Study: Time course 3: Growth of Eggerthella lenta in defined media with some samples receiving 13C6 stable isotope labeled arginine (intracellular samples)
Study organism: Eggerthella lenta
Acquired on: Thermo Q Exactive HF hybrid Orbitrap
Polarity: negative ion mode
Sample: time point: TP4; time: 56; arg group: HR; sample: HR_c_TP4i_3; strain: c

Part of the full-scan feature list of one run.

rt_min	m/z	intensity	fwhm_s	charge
1.23	169.087	4.0e4	3	-
1.23	334.864	3.7e4	5	-
1.23	388.842	3.4e4	6	-
1.23	353.850	3.2e4	4	-
1.23	285.207	3.0e4	3	-
1.23	213.917	2.6e4	4	-
1.23	199.887	2.6e4	5	-
1.23	180.919	2.5e4	4	-
1.23	138.860	2.4e4	6	-
1.23	63.993	2.3e4	7	-
1.23	182.919	2.2e4	3	-
1.23	403.832	2.0e4	4	-
1.23	116.952	2.0e4	8	-
1.23	347.873	1.9e4	6	-
1.23	149.913	1.9e4	3	-
1.23	142.944	1.8e4	4	-
1.23	341.836	1.7e4	4	-
1.23	183.898	1.5e4	4	-
1.23	100.946	1.5e4	4	-
1.23	294.831	1.5e4	3	-
1.24	186.898	5.5e4	5	-
1.24	143.071	3.9e4	3	-
1.24	172.958	2.8e4	8	-
1.24	165.929	1.9e4	4	-
1.24	308.864	1.4e4	3	-
1.26	167.071	1.8e5	3	-
1.26	159.103	1.5e5	4	-
1.26	185.082	1.3e5	3	-
1.26	187.134	8.2e4	3	-
1.26	197.082	5.9e4	3	-
1.26	264.948	4.2e4	3	-
1.26	118.927	3.7e4	7	-
1.26	98.949	3.6e4	9	-
1.26	299.259	3.6e4	3	-
1.26	171.103	3.2e4	3	-
1.26	112.041	2.9e4	4	-
1.26	328.232	2.8e4	4	-
1.26	194.906	2.7e4	5	-
1.26	173.104	2.6e4	6	-
1.26	116.930	2.4e4	5	-
1.26	201.150	2.0e4	4	-
1.26	218.964	1.8e4	7	-
1.26	323.873	1.8e4	4	-
1.26	135.011	1.5e4	5	-
1.27	173.118	1.9e5	3	-
1.27	230.967	7.2e4	14	-
1.27	175.981	6.1e4	4	-
1.27	148.044	4.2e4	12	-
1.27	212.021	4.1e4	5	-
1.27	122.033	3.6e4	3	-
1.27	237.903	2.8e4	5	-
1.27	211.098	2.7e4	5	-
1.27	119.017	2.5e4	4	-
1.28	109.030	1.1e5	28	-
1.28	203.937	7.9e4	5	-
1.28	68.014	4.0e4	206	-
1.28	103.977	2.8e4	4	-
1.28	285.909	2.0e4	7	-
1.29	300.920	1.2e5	10	-
1.29	101.025	3.4e4	17	-
1.29	201.113	3.0e4	3	-
1.29	145.931	2.8e4	5	-
1.29	454.829	2.3e4	4	-
1.29	231.870	2.2e4	9	-
1.29	165.075	1.9e4	9	-
1.30	241.914	1.8e5	7	-
1.30	145.087	1.7e5	2	-
1.30	260.916	6.6e4	8	-
1.30	180.973	6.3e4	8	-
1.30	297.925	6.0e4	9	-
1.30	255.930	3.6e4	10	-
1.30	405.029	2.7e4	9	-
1.30	131.091	2.6e4	16	-
1.30	242.914	2.6e4	5	-
1.30	65.015	2.0e4	6	-
1.30	463.162	2.0e4	8	-
1.31	417.855	6.3e4	9	-
1.31	434.845	4.4e4	5	-
1.31	157.051	4.2e4	5	-
1.31	232.764	3.8e4	9	-
1.31	262.912	3.2e4	6	-
1.31	430.863	3.0e4	6	-
1.31	360.858	2.8e4	7	-
1.32	288.900	1.8e5	6	-
1.32	485.843	7.5e4	4	-
1.32	104.035	6.6e4	41	-
1.32	91.020	6.5e4	32	-
1.32	384.936	6.2e4	3	-
1.32	328.904	5.9e4	6	-
1.32	231.885	5.2e4	5	-
1.32	489.871	5.1e4	4	-
1.32	361.872	4.5e4	5	-
1.32	256.921	3.1e4	6	-
1.32	213.073	2.8e4	5	-
1.32	233.155	2.4e4	13	-
1.32	230.766	2.3e4	9	-
1.32	176.923	2.2e4	6	-
1.32	421.884	2.0e4	6	-
1.33	401.886	1.9e5	3	-
1.33	212.911	1.7e5	5	-
